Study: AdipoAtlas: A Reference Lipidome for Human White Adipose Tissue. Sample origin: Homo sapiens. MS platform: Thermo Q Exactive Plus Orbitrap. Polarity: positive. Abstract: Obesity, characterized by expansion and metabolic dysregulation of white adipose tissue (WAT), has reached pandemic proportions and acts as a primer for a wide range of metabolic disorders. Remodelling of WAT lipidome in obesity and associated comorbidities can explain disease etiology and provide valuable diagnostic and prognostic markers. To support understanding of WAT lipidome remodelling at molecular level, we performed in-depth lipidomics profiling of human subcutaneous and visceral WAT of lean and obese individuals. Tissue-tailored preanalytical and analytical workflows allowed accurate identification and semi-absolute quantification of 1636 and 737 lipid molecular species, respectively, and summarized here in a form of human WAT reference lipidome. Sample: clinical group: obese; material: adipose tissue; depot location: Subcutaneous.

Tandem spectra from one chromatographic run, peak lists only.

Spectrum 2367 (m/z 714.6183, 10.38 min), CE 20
57.034: 2634 / 59.050: 10000 / 87.045: 1434 / 99.081: 1187 / 101.060: 2747 / 101.096: 1533 / 115.076: 1707 / 117.091: 6577 / 146.112: 1392 / 157.122: 1344 / 175.133: 2314 / 246.252: 1215 / 255.025: 1214 / 262.913: 1219 / 291.216: 1332 / 311.749: 1287 / 358.720: 1444 / 497.452: 1345 / 646.543: 2188

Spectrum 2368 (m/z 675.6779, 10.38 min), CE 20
57.034: 1761 / 59.050: 10000 / 71.081: 7485 / 71.084: 959 / 85.993: 376 / 87.045: 913 / 89.060: 706 / 97.065: 436 / 99.081: 1113 / 101.097: 1012 / 108.086: 797 / 115.075: 2085 / 115.087: 2377 / 117.091: 7983 / 118.095: 853 / 133.086: 641 / 157.123: 635 / 166.128: 560 / 175.133: 3789 / 176.136: 784 / 184.075: 509 / 233.174: 2427 / 234.179: 470 / 349.258: 531 / 361.317: 457 / 379.332: 3035 / 397.340: 2076 / 540.287: 473

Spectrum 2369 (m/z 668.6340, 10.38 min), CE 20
57.034: 1968 / 59.050: 8608 / 87.045: 1583 / 89.061: 1141 / 99.081: 1490 / 101.097: 1393 / 115.076: 1636 / 117.091: 4036 / 133.087: 1295 / 175.133: 2484 / 199.133: 4084 / 215.127: 1746 / 233.174: 1864 / 283.261: 1520 / 311.295: 1005 / 339.290: 1648 / 340.292: 2228 / 341.296: 1470 / 368.324: 1848 / 369.224: 1148 / 369.296: 4912 / 395.315: 10000 / 397.332: 5806 / 409.331: 3469 / 423.346: 3894 / 549.488: 8384 / 563.502: 2234 / 633.574: 6138

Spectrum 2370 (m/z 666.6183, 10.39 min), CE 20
57.035: 420 / 59.050: 4651 / 60.057: 452 / 89.060: 258 / 97.102: 315 / 101.097: 334 / 115.076: 708 / 117.091: 3723 / 118.095: 320 / 159.138: 316 / 175.133: 1702 / 233.174: 1099 / 265.253: 510 / 291.218: 321 / 293.285: 371 / 311.294: 318 / 339.289: 9893 / 367.321: 9102 / 496.271: 326 / 497.270: 430 / 498.278: 504 / 552.333: 309 / 553.337: 952 / 554.338: 1693 / 609.397: 516 / 610.403: 1776 / 631.566: 10000 / 631.673: 300

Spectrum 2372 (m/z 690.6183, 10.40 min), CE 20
57.034: 2174 / 59.050: 10000 / 59.061: 2893 / 73.029: 1348 / 87.045: 1240 / 89.060: 1067 / 99.081: 1226 / 101.096: 1394 / 108.086: 1041 / 115.075: 3169 / 117.091: 7271 / 118.095: 841 / 129.102: 6743 / 130.106: 829 / 133.086: 1613 / 157.122: 812 / 171.138: 2216 / 175.133: 4365 / 177.112: 1327 / 184.073: 1393 / 233.175: 3069 / 376.345: 900 / 393.347: 7319 / 394.304: 950 / 394.352: 9854 / 411.357: 3977 / 412.362: 4912 / 423.810: 830

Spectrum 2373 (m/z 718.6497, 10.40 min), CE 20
57.034: 1722 / 59.050: 10000 / 81.071: 312 / 86.097: 325 / 87.045: 1062 / 89.060: 352 / 99.081: 751 / 101.097: 996 / 108.086: 873 / 115.076: 2179 / 117.091: 5415 / 133.087: 560 / 157.122: 785 / 159.138: 501 / 166.128: 566 / 175.133: 3447 / 176.136: 361 / 184.074: 2343 / 224.171: 220 / 233.174: 2441 / 234.180: 267 / 291.218: 687 / 407.305: 258 / 465.336: 307 / 577.517: 696 / 603.535: 280 / 662.109: 269

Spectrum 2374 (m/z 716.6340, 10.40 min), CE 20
57.034: 1444 / 59.050: 9419 / 73.029: 641 / 87.045: 1309 / 89.060: 2006 / 101.060: 10000 / 102.069: 701 / 103.076: 790 / 115.075: 1304 / 117.091: 5288 / 133.086: 2158 / 146.094: 711 / 175.133: 2764 / 177.112: 1181 / 184.073: 1161 / 233.174: 2532 / 341.306: 933 / 419.106: 617 / 440.327: 533 / 506.357: 635 / 575.501: 1097

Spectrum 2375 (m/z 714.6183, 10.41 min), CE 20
57.034: 1565 / 59.050: 10000 / 81.071: 1403 / 99.080: 1852 / 101.060: 2925 / 115.076: 1338 / 117.091: 6392 / 155.044: 1394 / 175.133: 3862 / 233.174: 2288 / 259.949: 1353 / 308.305: 1399 / 441.321: 1711 / 492.299: 1608

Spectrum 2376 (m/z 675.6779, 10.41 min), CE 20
57.035: 1149 / 57.071: 553 / 59.050: 10000 / 60.053: 598 / 87.045: 1221 / 99.081: 490 / 101.097: 534 / 108.086: 1288 / 115.076: 1641 / 115.087: 2671 / 117.091: 7905 / 118.095: 1019 / 133.086: 576 / 175.118: 695 / 175.133: 4087 / 177.114: 484 / 184.074: 482 / 233.175: 2216 / 234.178: 626 / 259.139: 454 / 379.330: 4856 / 393.346: 769 / 397.343: 2020 / 465.336: 522 / 629.412: 594 / 657.639: 503

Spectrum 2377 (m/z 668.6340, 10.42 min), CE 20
57.035: 1171 / 59.050: 7939 / 71.078: 8052 / 71.083: 7754 / 71.086: 3137 / 87.045: 1615 / 101.096: 980 / 115.076: 1960 / 117.091: 5654 / 175.133: 3237 / 199.133: 3977 / 215.127: 1501 / 233.175: 1377 / 283.263: 1897 / 340.292: 3101 / 341.297: 1573 / 367.323: 1447 / 368.325: 2194 / 369.297: 4636 / 383.317: 2185 / 395.317: 10000 / 397.330: 4858 / 409.331: 5278 / 414.297: 977 / 423.345: 1531 / 549.488: 6108 / 563.505: 4583 / 633.572: 5713

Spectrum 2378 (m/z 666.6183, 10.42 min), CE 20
57.034: 508 / 59.050: 5220 / 60.056: 773 / 73.029: 314 / 87.045: 428 / 101.097: 448 / 115.076: 858 / 117.091: 3411 / 133.086: 386 / 168.108: 455 / 175.133: 1871 / 177.113: 337 / 233.174: 729 / 264.268: 395 / 265.253: 437 / 293.285: 403 / 311.294: 468 / 339.290: 9102 / 367.275: 533 / 367.321: 8579 / 497.271: 728 / 498.275: 930 / 553.335: 1791 / 554.338: 2352 / 604.601: 315 / 609.397: 790 / 610.401: 2878 / 631.566: 10000

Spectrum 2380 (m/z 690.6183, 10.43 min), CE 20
57.034: 1592 / 59.050: 9956 / 59.061: 3523 / 73.029: 1028 / 87.045: 2041 / 89.060: 719 / 101.096: 1292 / 108.086: 1110 / 115.075: 2495 / 117.091: 6021 / 129.102: 6733 / 133.086: 1259 / 155.081: 865 / 171.138: 2218 / 175.133: 3835 / 177.113: 759 / 184.074: 893 / 233.174: 3496 / 291.219: 802 / 349.258: 958 / 376.341: 883 / 393.303: 801 / 393.348: 8022 / 394.351: 10000 / 411.359: 4043 / 412.361: 5054 / 451.531: 701 / 549.487: 935
